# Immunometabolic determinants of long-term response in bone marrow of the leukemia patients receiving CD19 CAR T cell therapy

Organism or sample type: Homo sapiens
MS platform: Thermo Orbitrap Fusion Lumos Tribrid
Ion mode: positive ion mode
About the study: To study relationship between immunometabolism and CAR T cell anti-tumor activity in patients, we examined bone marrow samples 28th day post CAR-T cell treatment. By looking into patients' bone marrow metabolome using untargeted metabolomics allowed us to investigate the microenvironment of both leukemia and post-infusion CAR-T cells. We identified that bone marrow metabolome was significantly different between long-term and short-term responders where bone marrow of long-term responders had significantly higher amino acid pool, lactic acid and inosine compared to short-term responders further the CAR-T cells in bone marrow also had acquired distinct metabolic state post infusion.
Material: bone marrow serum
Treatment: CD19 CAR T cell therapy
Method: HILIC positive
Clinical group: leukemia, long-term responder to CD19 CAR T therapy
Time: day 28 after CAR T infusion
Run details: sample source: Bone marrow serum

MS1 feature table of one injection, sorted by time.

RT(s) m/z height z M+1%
57 354.337 8.1e5 - -
57 512.379 7.8e5 - -
57 491.374 6.6e5 - -
57 411.383 5.1e5 - -
57 87.044 5.1e5 - -
57 377.326 4.9e5 - -
57 369.337 4.9e5 - -
57 387.347 4.8e5 - -
57 159.117 4.1e5 - -
57 518.369 3.5e5 - -
57 408.369 2.9e5 - -
57 335.294 2.8e5 - -
57 131.086 2.6e5 - -
58 746.562 1.8e6 - -
58 381.298 1.6e6 1 26
58 513.387 1.5e6 - -
58 396.295 1.5e6 - -
58 454.338 1.4e6 - -
58 352.321 1.2e6 - -
58 256.264 1.0e6 - -
58 427.167 5.1e5 - -
58 380.337 4.2e5 - -
59 255.211 1.8e6 - -
59 383.316 1.6e6 - -
59 484.868 1.1e6 - -
59 556.406 7.6e5 - -
59 439.379 6.3e5 - -
59 397.368 4.9e5 - -
59 280.154 4.6e5 - -
59 586.936 1.4e6 - -
59 336.326 1.4e6 - -
59 498.364 1.4e6 - -
59 115.054 1.3e6 - -
59 343.129 1.1e6 - -
59 337.274 7.1e5 - -
60 440.323 1.6e6 - -
60 423.384 1.5e6 - -
60 600.432 6.2e5 - -
60 542.390 1.4e6 - -
60 255.113 1.4e6 - -
60 513.371 1.2e6 - -
60 301.118 1.1e6 - -
60 280.136 7.7e5 - -
60 362.157 3.9e5 - -
61 89.060 1.3e6 - -
61 586.416 1.2e6 - -
61 535.383 1.0e6 - -
61 531.441 9.5e5 - -
61 153.127 1.7e6 - -
61 135.117 1.5e6 - -
61 97.101 1.1e6 - -
61 197.154 9.9e5 - -
61 419.388 9.9e5 - -
61 79.042 9.6e5 - -
61 450.366 9.1e5 - -
61 97.065 7.6e5 - -
61 139.112 7.2e5 - -
62 487.366 1.9e6 - -
62 193.159 1.9e6 - -
62 426.307 1.9e6 - -
62 477.393 1.7e6 - -
62 80.049 1.5e6 - -
62 189.164 1.5e6 - -
62 147.117 1.4e6 - -
62 165.127 9.8e5 - -
62 123.080 8.3e5 - -
62 278.220 8.0e5 - -
63 560.400 1.5e6 - -
64 772.585 1.7e6 - -
64 84.287 1.4e6 - -
64 86.952 1.2e6 - -
64 796.619 1.0e6 - -
64 744.589 1.0e6 - -
64 84.397 1.0e6 - -
64 754.538 1.0e6 - -
65 785.651 4.2e5 - -
65 731.605 1.2e6 - -
65 257.162 7.6e5 - -
65 218.081 3.3e5 - -
66 729.590 1.8e6 1 54
66 83.060 1.2e6 - -
66 299.258 6.0e5 - -
66 126.136 8.8e5 - -
66 584.263 6.9e5 - -
66 214.253 3.6e5 - -
66 677.554 2.5e5 - -
66 213.113 2.1e5 - -
67 674.531 3.9e5 - -
67 277.216 3.6e5 - -
67 415.211 3.4e5 - -
67 467.373 3.3e5 - -
67 297.243 2.9e5 - -
67 447.347 2.0e5 - -
68 118.086 4.1e5 - -
68 249.185 3.8e5 - -
68 428.374 7.2e5 - -
69 339.238 4.0e5 - -
69 386.275 1.6e6 1 18
69 342.248 1.1e6 - -
69 430.301 1.1e6 - -
